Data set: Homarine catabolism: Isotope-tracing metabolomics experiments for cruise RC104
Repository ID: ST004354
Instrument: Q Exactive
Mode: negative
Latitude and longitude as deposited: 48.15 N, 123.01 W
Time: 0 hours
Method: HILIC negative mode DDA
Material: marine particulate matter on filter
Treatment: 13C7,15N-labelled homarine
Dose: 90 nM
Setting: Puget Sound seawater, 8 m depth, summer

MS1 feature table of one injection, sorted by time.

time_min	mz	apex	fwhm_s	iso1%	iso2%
16.55	138.9363	1.4e4	12	-	-
16.57	76.0027	1.8e4	25	-	-
16.57	74.9883	1.2e4	10	-	-
16.59	61.0166	6.9e4	13	-	-
16.59	237.1239	1.8e4	44	-	-
16.59	316.9013	1.8e4	76	-	-
16.59	61.0018	1.3e4	90	-	-
16.62	211.2792	4.4e4	13	-	-
16.62	157.0106	1.9e4	11	-	-
16.62	128.0341	1.5e4	91	-	-
16.62	200.0933	1.5e4	32	-	-
16.62	211.0665	1.1e4	9	-	-
16.64	250.9627	1.6e4	7	-	-
16.64	96.9835	1.5e4	11	-	-
16.64	284.2674	1.2e4	29	-	-
16.66	165.0184	1.6e4	37	-	-
16.66	138.9133	1.4e4	15	-	-
16.69	241.9228	1.7e4	22	-	-
16.69	162.0775	1.5e4	37	-	-
16.69	209.0087	1.4e4	20	-	-
16.70	75.0074	5.9e4	33	-	-
16.70	203.0930	1.8e4	20	-	-
16.70	61.0072	1.1e4	26	-	-
16.73	212.0258	1.6e4	101	-	-
16.73	250.9216	1.4e4	8	-	-
16.73	211.7867	1.4e4	25	-	-
16.73	191.0931	1.3e4	9	-	-
16.75	131.0351	8.7e4	19	-	-
16.75	116.0241	3.6e4	13	-	-
16.77	212.1327	3.1e4	14	-	-
16.77	61.0363	3.1e4	28	-	-
16.77	121.0031	1.6e4	10	-	-
16.77	194.9692	1.2e4	23	-	-
16.79	61.1149	6.9e4	8	-	-
16.79	200.9530	1.2e4	9	-	-
16.81	61.0167	7.8e4	10	-	-
16.81	211.9116	3.0e4	26	-	-
16.81	204.0881	1.7e4	37	-	-
16.81	114.9850	1.6e4	37	-	-
16.81	125.8987	1.5e4	9	-	-
16.81	135.0188	1.4e4	19	-	-
16.83	212.2361	2.8e4	19	-	-
16.83	196.9275	1.3e4	20	-	-
16.83	138.9362	1.3e4	11	-	-
16.85	66.0084	7.5e4	5	-	-
16.85	111.0187	6.2e4	8	-	-
16.85	142.0399	2.0e4	22	-	-
16.85	188.0569	1.9e4	20	-	-
16.85	116.0340	1.9e4	84	-	-
16.85	154.0611	1.8e4	23	-	-
16.85	146.0542	1.5e4	45	-	-
16.85	84.0441	1.5e4	19	-	-
16.85	177.0409	1.5e4	14	-	-
16.85	149.0539	1.5e4	36	-	-
16.85	143.0352	1.4e4	14	-	-
16.85	157.0105	1.3e4	19	-	-
16.89	61.1146	7.8e4	8	-	-
16.89	174.0663	2.1e4	15	-	-
16.89	138.9363	1.3e4	13	-	-
16.89	195.9305	1.2e4	11	-	-
16.89	108.0444	1.2e4	13	-	-
16.91	121.0282	3.4e4	19	-	-
16.91	76.9967	2.0e4	41	-	-
16.91	249.9657	1.3e4	5	-	-
16.94	157.9968	1.3e4	50	-	-
16.96	61.1150	7.1e4	9	-	-
16.96	208.9492	3.5e4	28	-	-
16.96	220.9440	2.1e4	14	-	-
16.98	271.9005	1.5e4	15	-	-
16.98	74.9884	1.3e4	24	-	-
17.00	160.9533	1.2e4	33	-	-
17.02	74.9966	1.3e4	41	-	-
17.02	157.0108	1.2e4	6	-	-
17.04	61.0361	3.1e4	16	-	-
17.04	61.0256	1.6e4	40	-	-
17.06	185.0824	1.7e4	22	-	-
17.06	154.9800	1.5e4	28	-	-
17.06	117.0908	1.4e4	33	-	-
17.10	61.0168	7.0e4	10	-	-
17.10	75.0074	4.9e4	8	-	-
17.10	63.9912	1.5e4	19	-	-
17.10	211.0665	1.4e4	25	-	-
17.10	61.0038	1.3e4	30	-	-
17.12	172.9694	2.2e4	53	-	-
17.12	261.9128	1.6e4	9	-	-
17.12	138.9364	1.4e4	36	-	-
17.15	264.4119	1.5e4	11	-	-
17.17	140.0454	2.6e4	17	-	-
17.17	164.0819	2.3e4	12	-	-
17.17	85.0394	1.4e4	13	-	-
17.17	157.0106	1.3e4	6	-	-
17.19	61.1149	7.7e4	9	-	-
17.19	211.2787	4.0e4	13	-	-
17.21	116.0241	3.6e4	24	-	-
17.21	116.0340	1.5e4	11	-	-
17.21	94.0392	1.4e4	16	-	-
17.21	162.0775	1.3e4	30	-	-
17.23	311.8965	1.3e4	14	-	-
17.23	304.8862	1.2e4	15	-	-
17.30	276.9419	1.3e4	31	-	-
17.33	118.0078	8.1e4	241	-	-
17.33	199.1695	1.4e4	81	-	-
17.33	256.4231	1.2e4	13	-	-
17.34	340.9161	1.3e4	80	-	-
17.37	90.0084	5.5e4	12	-	-
17.37	133.0395	4.2e4	6	-	-
17.37	172.0619	3.3e4	13	-	-
17.37	157.9968	1.5e4	21	-	-
17.37	106.0478	1.5e4	11	-	-
17.37	122.0711	1.3e4	12	-	-
17.38	98.9655	8.1e4	16	-	-
17.38	61.1150	7.4e4	9	-	-
17.38	161.0459	3.0e4	14	-	-
17.38	138.0297	2.9e4	19	-	-
17.38	92.9743	1.3e4	90	-	-
17.41	126.0297	1.5e4	17	-	-
17.43	147.0553	1.6e4	13	-	-
17.43	158.0714	1.4e4	17	-	-
17.43	142.0399	1.2e4	25	-	-
17.45	137.0345	6.3e4	11	-	-
17.45	175.0616	6.2e4	32	-	-
17.45	93.0081	5.1e4	20	-	-
17.45	146.0712	4.8e4	10	-	-
17.45	191.0567	3.1e4	7	-	-
17.45	161.0822	2.7e4	12	-	-
17.45	184.0620	2.3e4	53	-	-
17.45	200.0933	2.2e4	15	-	-
17.45	188.0569	1.9e4	23	-	-
17.45	185.0824	1.8e4	12	-	-
17.45	183.0667	1.7e4	12	-	-
17.45	95.0601	1.7e4	43	-	-
17.45	204.0881	1.3e4	12	-	-
17.45	200.0569	1.3e4	12	-	-
17.45	115.0289	1.2e4	23	-	-
17.45	230.1041	1.2e4	7	-	-
17.45	164.0648	1.2e4	12	-	-
17.48	61.0360	3.8e4	22	-	-
17.48	157.0107	1.7e4	13	-	-
17.48	154.9801	1.4e4	17	-	-
17.48	158.9553	1.2e4	27	-	-
17.50	154.9588	1.5e4	18	-	-
17.50	154.0611	1.3e4	14	-	-
17.50	356.8936	1.3e4	9	-	-
17.52	212.1230	1.2e4	18	-	-
17.52	268.8985	1.2e4	9	-	-
17.54	134.9595	2.7e4	42	-	-
17.54	160.9533	1.1e4	5	-	-
17.56	256.4230	1.2e4	16	-	-
17.58	256.9463	4.2e4	122	-	-
17.58	300.9237	1.9e4	78	-	-
17.60	61.0178	3.4e4	10	-	-
17.60	121.0282	2.8e4	13	-	-
17.60	61.0045	2.0e4	31	-	-
17.62	274.9088	1.3e4	19	-	-
17.64	211.2789	4.8e4	19	-	-
17.64	174.9402	3.4e4	73	-	-
17.64	198.9554	3.4e4	90	-	-
17.66	212.0170	4.2e4	52	-	-
17.66	136.9782	1.9e4	69	-	-
17.66	118.9408	1.5e4	13	-	-
17.69	65.9972	8.3e4	6	-	-
17.69	138.0661	8.0e4	36	-	-
17.69	108.0190	7.8e4	18	-	-
17.69	149.0458	7.3e4	17	-	-
17.69	152.0455	5.6e4	7	-	-
17.69	90.0084	5.5e4	18	-	-
17.69	161.0459	4.4e4	18	-	-
17.69	94.0033	4.3e4	6	-	-
17.69	166.0612	4.1e4	27	-	-
17.69	100.0391	4.0e4	13	-	-
17.69	172.0618	3.6e4	7	-	-
17.69	135.0301	3.4e4	6	-	-
17.69	174.0664	3.1e4	6	-	-
17.69	104.0241	3.0e4	8	-	-
17.69	137.0457	2.7e4	16	-	-
17.69	133.0588	2.6e4	15	-	-
17.69	84.0271	2.2e4	20	-	-
17.69	210.0777	2.1e4	18	-	-
17.69	129.0294	2.0e4	14	-	-
17.69	205.0725	1.9e4	7	-	-
17.69	156.0405	1.8e4	7	-	-
17.69	176.0457	1.7e4	11	-	-
17.69	128.0341	1.7e4	74	-	-
17.69	162.0776	1.6e4	16	-	-
17.69	61.0202	1.2e4	15	-	-
17.71	110.0428	4.2e4	16	-	-
17.71	151.0502	2.0e4	121	-	-
17.71	230.1042	1.9e4	9	-	-
17.71	147.0301	1.8e4	42	-	-
17.71	143.0352	1.3e4	16	-	-
17.71	88.0027	1.2e4	18	-	-
17.73	134.9718	2.0e4	13	-	-
17.73	250.9219	2.0e4	59	-	-
17.73	220.9440	1.8e4	22	-	-
17.73	318.8861	1.3e4	8	-	-
17.75	98.9655	7.8e4	47	-	-
17.77	225.0887	2.0e4	53	-	-
17.77	146.0542	1.9e4	37	-	-
17.77	157.0102	1.6e4	6	-	-
17.77	135.0188	1.6e4	67	-	-
17.77	249.9657	1.4e4	5	-	-
17.77	227.0573	1.3e4	10	-	-
17.80	126.0297	1.5e4	37	-	-
17.80	137.0538	1.4e4	16	-	-
17.80	166.9513	1.3e4	26	-	-
17.80	356.8938	1.1e4	12	-	-
17.82	75.0074	6.4e4	60	-	-
17.82	121.0282	2.7e4	22	-	-
17.82	241.9228	1.8e4	27	-	-
17.82	235.1208	1.7e4	18	-	-
17.82	261.9129	1.5e4	33	-	-
17.82	284.2674	1.2e4	24	-	-
17.84	212.1325	3.3e4	37	-	-
17.84	208.9491	3.3e4	9	-	-
17.84	76.9867	2.6e4	29	-	-
17.84	149.0539	1.3e4	19	-	-
17.84	167.0565	1.3e4	14	-	-
17.86	251.4223	1.5e4	9	-	-
17.88	198.0779	3.3e4	21	-	-
17.88	228.0885	2.5e4	4	-	-
17.88	142.0399	2.3e4	27	-	-
17.88	105.9346	2.2e4	35	-	-
17.88	241.0838	1.8e4	9	-	-
17.88	134.9847	1.6e4	27	-	-
17.88	158.0350	1.5e4	14	-	-
17.88	115.0289	1.3e4	11	-	-
17.88	94.0395	1.2e4	23	-	-
17.88	123.7081	1.2e4	59	-	-
17.90	61.0360	3.1e4	34	-	-
17.90	192.9756	1.9e4	13	-	-
17.90	212.1232	1.6e4	36	-	-
17.90	212.0255	1.6e4	21	-	-
17.90	138.9364	1.2e4	8	-	-
17.90	245.9134	1.2e4	12	-	-
17.93	158.9553	2.0e4	19	-	-
17.93	157.0101	1.4e4	14	-	-
17.93	212.8758	1.3e4	11	-	-
17.93	119.0352	1.2e4	13	-	-
17.95	156.9421	5.1e4	253	-	-
17.95	230.9542	1.8e4	85	-	-
17.95	237.1239	1.6e4	28	-	-
17.95	61.0047	1.3e4	17	-	-
17.97	211.2788	5.1e4	33	-	-
17.97	61.9980	3.2e4	45	-	-
17.97	103.9973	1.5e4	6	-	-
17.97	132.8667	1.2e4	6	-	-
17.97	147.0552	1.1e4	31	-	-
17.99	61.1148	8.6e4	5	-	-
17.99	107.0366	2.3e4	15	-	-
17.99	122.0711	1.8e4	22	-	-
17.99	311.8964	1.5e4	7	-	-
17.99	254.4245	1.4e4	10	-	-
17.99	159.0303	1.4e4	19	-	-
17.99	99.0551	1.3e4	63	-	-
18.01	212.1310	4.0e4	36	-	-
18.01	121.0282	3.1e4	15	-	-
18.01	199.1696	1.1e4	9	-	-
18.03	66.0084	6.4e4	15	-	-
18.03	157.0107	1.9e4	16	-	-
18.03	112.0503	1.3e4	35	-	-
18.05	85.0394	1.7e4	41	-	-
18.05	141.0294	1.6e4	53	-	-
18.05	155.0451	1.3e4	34	-	-
18.05	176.0569	1.3e4	11	-	-
18.05	123.6874	1.3e4	59	-	-
18.05	230.1042	1.3e4	30	-	-
18.07	120.9711	7.2e4	177	-	-
18.07	208.9492	3.6e4	37	-	-
18.07	215.0821	1.8e4	143	-	-
18.07	274.9216	1.7e4	17	-	-
18.07	194.9692	1.7e4	95	-	-
18.07	220.9440	1.6e4	13	-	-
18.09	61.0168	8.2e4	24	-	-
18.09	208.9406	1.8e4	71	-	-
18.09	61.0030	1.3e4	42	-	-
18.12	61.0363	2.4e4	22	-	-
18.12	252.9207	1.2e4	10	-	-
18.14	162.0299	1.5e4	40	-	-
18.14	129.0293	1.3e4	11	-	-
18.14	61.0047	1.2e4	13	-	-
18.14	249.9658	1.2e4	8	-	-
18.16	141.9652	2.3e4	17	-	-
18.16	174.0775	1.7e4	84	-	-
18.16	149.0345	1.4e4	18	-	-
18.16	125.8987	1.1e4	12	-	-
18.18	316.9011	1.9e4	55	-	-
18.18	114.9850	1.6e4	26	-	-
18.18	211.0664	1.3e4	6	-	-
18.20	206.1622	1.5e4	16	-	-
18.20	143.0352	1.3e4	10	-	-
18.20	176.0821	1.2e4	15	-	-
18.22	117.0180	2.0e4	14	-	-
18.22	276.9419	1.3e4	12	-	-
18.24	121.0282	2.9e4	7	-	-
18.24	251.4223	1.4e4	12	-	-
18.26	61.0170	4.6e4	8	-	-
18.26	255.9229	1.8e4	35	-	-
18.26	284.2674	1.7e4	22	-	-
18.26	107.0367	1.6e4	16	-	-
18.26	235.1208	1.5e4	58	-	-
18.26	117.0908	1.4e4	40	-	-
18.26	232.9643	1.1e4	16	-	-
18.28	61.1149	7.3e4	14	-	-
18.28	248.9649	2.9e4	24	-	-
18.28	293.1755	1.5e4	21	-	-
18.28	99.9245	1.5e4	18	-	-
18.28	143.0702	1.2e4	15	-	-
18.31	253.9241	1.5e4	7	-	-
18.31	160.9532	1.4e4	40	-	-
18.33	192.9754	1.6e4	25	-	-
18.33	264.4120	1.6e4	38	-	-
18.33	271.9004	1.2e4	18	-	-
18.35	96.9761	4.6e4	18	-	-
18.35	251.9206	1.8e4	9	-	-
18.35	262.9013	1.5e4	12	-	-
18.37	108.0554	3.8e4	71	-	-
18.37	211.9117	3.3e4	18	-	-
18.37	173.9767	2.2e4	38	-	-
18.37	61.0257	2.1e4	44	-	-
18.37	103.9976	1.6e4	45	-	-
18.39	212.2361	3.2e4	10	-	-
18.39	146.0543	2.5e4	6	-	-
18.39	154.0611	1.8e4	49	-	-
18.39	85.0394	1.4e4	22	-	-
18.39	172.0506	1.3e4	9	-	-
18.39	137.0538	1.2e4	12	-	-
18.41	66.0084	8.4e4	5	-	-
18.41	90.0084	6.7e4	14	-	-
18.41	127.0501	3.2e4	39	-	-
18.41	178.0613	2.6e4	8	-	-
18.41	164.0819	2.3e4	43	-	-
18.41	203.0930	2.3e4	10	-	-
18.41	156.0556	2.0e4	45	-	-
18.41	191.0931	2.0e4	26	-	-
18.41	168.0404	1.8e4	31	-	-
18.41	169.0510	1.8e4	8	-	-
18.41	97.0030	1.8e4	9	-	-
18.41	158.0349	1.8e4	12	-	-
18.41	210.0777	1.8e4	71	-	-
18.41	185.0825	1.7e4	68	-	-
18.41	219.0882	1.6e4	8	-	-
18.41	168.0768	1.6e4	17	-	-
18.41	106.0478	1.5e4	9	-	-
18.41	107.9328	1.3e4	17	-	-
18.43	254.9121	1.6e4	9	-	-
18.46	61.0169	7.9e4	10	-	-
18.46	61.0360	4.1e4	23	-	-
18.46	157.0105	1.8e4	13	-	-
18.46	88.0027	1.8e4	34	-	-
18.48	98.9655	6.5e4	14	-	-
18.48	205.0726	2.0e4	45	-	-
18.48	228.0884	1.8e4	13	-	-
18.48	129.0295	1.8e4	25	-	-
18.48	149.0346	1.6e4	41	-	-
18.48	115.0289	1.5e4	26	-	-
18.48	177.0408	1.5e4	48	-	-
18.48	211.7864	1.3e4	16	-	-
18.48	160.9484	1.2e4	12	-	-
18.50	154.9800	1.4e4	38	-	-
18.50	63.9912	1.3e4	13	-	-
18.52	159.0303	1.6e4	36	-	-
18.52	61.0037	1.5e4	29	-	-
18.52	212.3616	1.4e4	27	-	-
18.55	288.9577	2.0e4	35	-	-
18.55	212.0254	1.5e4	42	-	-
18.55	262.9120	1.4e4	18	-	-
18.55	147.0552	1.3e4	23	-	-
18.56	212.8741	4.8e4	13	-	-
18.56	211.2790	4.6e4	13	-	-
18.56	125.8991	1.4e4	6	-	-
18.58	141.0003	7.5e4	171	-	-
18.58	250.9627	1.5e4	68	-	-
18.61	108.0190	8.0e4	18	-	-
18.61	97.0394	8.0e4	80	-	-
18.61	75.0074	6.4e4	32	-	-
18.61	187.0617	4.2e4	45	-	-
18.61	94.0034	4.0e4	12	-	-
18.61	76.9867	3.9e4	8	-	-
18.61	212.0169	3.7e4	40	-	-
18.61	76.0027	3.4e4	10	-	-
18.61	115.0136	2.2e4	30	-	-
18.61	264.4119	2.0e4	67	-	-
18.61	98.9477	1.9e4	40	-	-
18.61	118.0034	1.5e4	59	-	-
18.63	214.9331	2.5e4	22	-	-
18.63	220.9440	2.3e4	39	-	-
18.63	156.9385	1.8e4	14	-	-
18.65	98.9655	7.0e4	81	-	-
18.65	61.0364	2.5e4	31	-	-
18.65	256.2360	2.0e4	30	-	-
18.65	119.0350	1.2e4	18	-	-
18.67	263.9115	2.9e4	59	-	-
18.67	61.0019	2.1e4	32	-	-
18.67	143.9145	1.2e4	14	-	-
18.69	150.9584	4.6e4	207	-	-
18.69	255.9228	1.6e4	20	-	-
18.69	212.1234	1.4e4	21	-	-
18.72	165.0183	1.5e4	37	-	-
18.72	212.0256	1.4e4	35	-	-
18.72	200.0569	1.3e4	21	-	-
